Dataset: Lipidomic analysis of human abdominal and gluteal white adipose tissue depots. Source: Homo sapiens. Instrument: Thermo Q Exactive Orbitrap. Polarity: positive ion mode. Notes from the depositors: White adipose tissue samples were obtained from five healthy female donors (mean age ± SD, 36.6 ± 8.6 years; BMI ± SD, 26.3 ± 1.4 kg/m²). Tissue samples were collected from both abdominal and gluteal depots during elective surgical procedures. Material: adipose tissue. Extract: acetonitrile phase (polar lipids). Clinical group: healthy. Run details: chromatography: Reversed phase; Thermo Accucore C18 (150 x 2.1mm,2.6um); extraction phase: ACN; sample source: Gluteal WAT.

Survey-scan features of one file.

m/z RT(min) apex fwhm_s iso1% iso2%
809.665 18.41 8.0e4 24 - -
804.710 18.41 7.5e4 30 - -
293.174 18.41 6.0e4 32 - -
255.196 18.41 5.5e4 35 - -
326.233 18.41 5.1e4 35 - -
878.745 18.45 9.0e4 287 - -
906.776 18.45 8.0e4 217 - -
575.127 18.50 5.1e4 35 - -
497.425 18.54 7.0e4 286 - -
813.640 18.59 1.2e5 27 53 -
507.139 18.59 8.4e4 803 - -
954.814 18.59 7.8e4 27 - -
577.520 18.59 6.0e4 56 - -
470.334 18.59 5.6e4 29 - -
855.830 18.59 5.4e4 72 - -
575.848 18.59 5.3e4 48 - -
771.649 18.63 5.1e5 24 50 16
935.769 18.63 2.9e5 27 55 -
865.670 18.63 2.1e5 27 61 -
493.123 18.63 1.2e5 876 - -
881.762 18.63 9.6e4 53 - -
787.623 18.63 8.2e4 16 - -
920.770 18.63 8.0e4 19 - -
408.920 18.63 6.1e4 32 - -
365.278 18.63 5.7e4 56 - -
281.212 18.63 5.2e4 27 - -
930.815 18.68 2.5e5 29 75 -
839.654 18.68 2.2e5 27 66 -
891.686 18.68 1.9e5 24 58 -
392.266 18.68 5.7e4 40 - -
532.883 18.68 5.5e4 29 - -
356.289 18.68 4.9e4 27 - -
925.727 18.72 9.3e4 27 72 -
909.754 18.76 3.7e5 24 58 20
904.798 18.76 3.6e5 21 60 -
740.678 18.76 3.2e5 19 42 -
745.633 18.76 2.5e5 19 50 -
855.744 18.76 8.0e4 27 - -
956.827 18.76 7.7e4 27 - -
959.769 18.76 7.4e4 32 - -
